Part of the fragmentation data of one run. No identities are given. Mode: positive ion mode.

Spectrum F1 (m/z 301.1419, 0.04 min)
301.141;100.0%
236.984;0.8%
198.203;0.7%
122.925;0.7%
106.065;3.1%
102.092;1.0%
98.976;0.7%
96.088;0.7%
91.931;1.5%
86.894;0.8%

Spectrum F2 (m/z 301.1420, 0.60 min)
301.141;100.0%
106.065;5.3%
102.092;1.0%
91.930;4.4%
85.994;0.9%

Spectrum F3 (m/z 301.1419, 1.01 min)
301.142;100.0%
106.066;6.7%
102.092;2.1%

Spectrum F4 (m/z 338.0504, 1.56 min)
302.019;19.3%
260.988;39.1%
238.966;21.1%
183.042;9.9%
112.100;18.8%
103.076;9.7%
91.934;27.1%
83.050;11.0%
71.050;8.9%
59.061;100.0%

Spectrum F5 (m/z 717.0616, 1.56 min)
342.044;50.6%
340.047;51.2%
289.042;40.6%
287.045;83.9%
285.045;63.9%
181.038;52.1%
179.041;100.0%
177.043;39.3%
91.933;65.3%
71.038;24.0%

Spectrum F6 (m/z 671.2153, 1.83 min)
636.237;18.5%
635.237;100.0%
373.073;18.1%
355.106;64.6%
337.098;29.6%
251.059;19.2%
143.002;27.2%
98.976;29.4%
91.932;21.4%
59.061;20.7%

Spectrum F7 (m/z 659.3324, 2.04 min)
246.132;1.7%
245.129;17.6%
142.070;2.6%
141.066;100.0%
113.035;36.6%
105.070;11.9%
95.025;10.5%

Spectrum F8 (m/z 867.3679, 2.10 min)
454.170;11.3%
453.168;100.0%
438.197;1.1%
437.193;10.8%
91.935;1.7%
91.929;1.3%

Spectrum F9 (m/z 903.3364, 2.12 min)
490.139;10.8%
489.134;100.0%
471.170;18.7%
453.159;15.9%
251.060;10.5%
185.012;20.3%
161.012;17.1%
143.002;33.3%
124.991;12.3%
98.976;18.8%

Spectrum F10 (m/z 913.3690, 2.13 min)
500.168;15.1%
499.165;100.0%
471.170;17.3%
453.158;12.5%
251.059;10.0%
185.012;13.6%
161.012;14.6%
143.002;28.1%
124.991;9.7%
98.976;17.7%

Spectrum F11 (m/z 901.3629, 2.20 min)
488.166;10.0%
487.163;100.0%
438.198;1.4%
437.194;12.8%
181.026;1.0%
91.930;1.0%

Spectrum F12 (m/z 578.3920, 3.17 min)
521.344;4.0%
520.339;31.4%
185.077;2.5%
184.074;100.0%
125.000;3.6%
104.107;3.1%
91.932;3.4%
86.097;13.8%
60.082;2.9%
59.061;4.3%

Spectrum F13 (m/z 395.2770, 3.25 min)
395.277;100.0%
59.061;92.7%

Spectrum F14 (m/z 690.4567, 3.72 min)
537.865;1.3%
260.173;11.7%
259.169;100.0%
259.142;2.8%
203.107;18.5%
158.903;1.3%
108.002;1.2%
104.108;2.2%
59.061;5.6%
57.071;4.3%

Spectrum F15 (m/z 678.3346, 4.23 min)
638.309;19.7%
637.305;100.0%
582.246;18.1%
581.243;95.5%
525.181;63.4%
393.086;34.6%
337.024;74.6%
147.117;31.7%
83.050;36.4%
57.071;22.7%

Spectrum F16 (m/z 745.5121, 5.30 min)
699.516;8.9%
625.470;8.0%
415.237;50.1%
387.242;12.4%
369.230;9.2%
331.216;54.4%
314.208;7.9%
313.205;100.0%
295.193;16.6%
59.061;21.0%

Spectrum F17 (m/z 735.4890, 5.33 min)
735.484;5.3%
699.511;16.5%
625.469;10.2%
405.209;12.0%
387.243;19.1%
369.233;16.6%
331.216;66.3%
313.205;100.0%
295.195;20.7%
91.931;5.1%

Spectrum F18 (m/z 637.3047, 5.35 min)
637.306;100.0%
581.247;20.3%
525.179;9.0%
393.086;25.1%
337.024;30.4%
147.117;21.7%
104.108;5.2%
83.050;20.1%
59.061;5.3%
57.071;11.6%

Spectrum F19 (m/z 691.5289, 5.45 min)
691.530;100.0%
663.563;3.6%
616.091;4.0%
598.416;3.9%
453.295;4.6%
413.267;4.8%
315.342;3.8%
91.930;16.3%
59.061;5.9%

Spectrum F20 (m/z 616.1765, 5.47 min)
616.177;100.0%
558.166;7.6%
557.165;48.0%
499.154;3.6%
498.149;35.6%
249.922;2.0%
104.107;2.7%
91.935;1.8%
91.930;5.1%
59.061;1.8%

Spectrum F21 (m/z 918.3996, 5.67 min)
657.175;23.2%
656.170;100.0%
656.062;5.7%
638.156;18.6%
594.169;14.5%
565.404;4.4%
522.143;6.3%
521.139;34.2%
184.074;27.9%
91.933;15.8%

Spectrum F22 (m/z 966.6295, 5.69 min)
637.416;1.8%
539.227;1.1%
260.173;10.4%
259.169;100.0%
204.110;1.2%
203.107;20.5%
188.084;3.0%
184.074;3.1%
91.933;2.5%

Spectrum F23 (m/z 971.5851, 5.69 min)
971.586;100.0%
719.419;3.5%
693.397;9.3%
529.283;7.1%
369.204;3.8%
184.074;34.2%
125.001;2.4%
107.956;3.9%
107.949;2.9%
86.097;3.1%

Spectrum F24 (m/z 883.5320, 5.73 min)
883.534;100.0%
694.302;5.1%
693.855;5.0%
271.829;5.3%
227.246;5.5%
219.174;31.1%
184.074;33.7%
167.914;6.5%
91.930;7.9%
86.097;5.3%

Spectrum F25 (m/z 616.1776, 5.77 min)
616.178;100.0%
558.169;14.0%
557.164;43.0%
534.095;1.8%
499.156;3.9%
498.151;29.0%
471.566;2.0%
103.933;1.7%
91.933;7.3%
59.061;2.9%

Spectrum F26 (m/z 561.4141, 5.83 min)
561.412;100.0%
539.188;5.4%
401.756;5.4%
127.883;4.2%
104.108;4.3%
91.931;6.5%
88.113;4.8%
59.061;10.7%

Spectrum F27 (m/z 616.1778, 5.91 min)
616.177;100.0%
613.728;2.6%
558.168;10.5%
557.163;48.5%
532.550;2.6%
499.151;8.7%
498.149;38.0%
300.230;2.7%
91.930;10.2%
59.061;4.2%

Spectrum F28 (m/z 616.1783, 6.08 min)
616.177;100.0%
603.658;3.2%
558.170;12.2%
557.166;41.3%
499.161;2.9%
498.150;29.0%
327.872;2.5%
94.890;2.9%
91.932;15.5%
59.061;9.1%

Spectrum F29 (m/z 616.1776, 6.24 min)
616.177;100.0%
558.166;4.1%
557.165;36.7%
499.151;3.8%
498.151;29.2%
444.718;3.2%
423.994;3.0%
298.275;10.9%
91.934;6.2%
59.061;4.5%

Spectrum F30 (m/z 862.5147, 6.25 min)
862.515;4.9%
535.903;3.6%
458.022;3.5%
419.738;3.6%
371.008;3.1%
184.073;100.0%
125.000;12.6%
91.932;15.8%
86.097;16.1%

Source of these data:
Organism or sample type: Homo sapiens
Instrument: Q-Exactive
Preparation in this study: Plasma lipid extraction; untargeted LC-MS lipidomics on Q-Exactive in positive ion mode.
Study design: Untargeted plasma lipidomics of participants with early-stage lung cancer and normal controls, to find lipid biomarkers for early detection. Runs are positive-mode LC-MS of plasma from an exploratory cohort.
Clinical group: early-stage lung cancer
Material: plasma
Method: positive mode LC-MS, Q-Exactive
Dataset: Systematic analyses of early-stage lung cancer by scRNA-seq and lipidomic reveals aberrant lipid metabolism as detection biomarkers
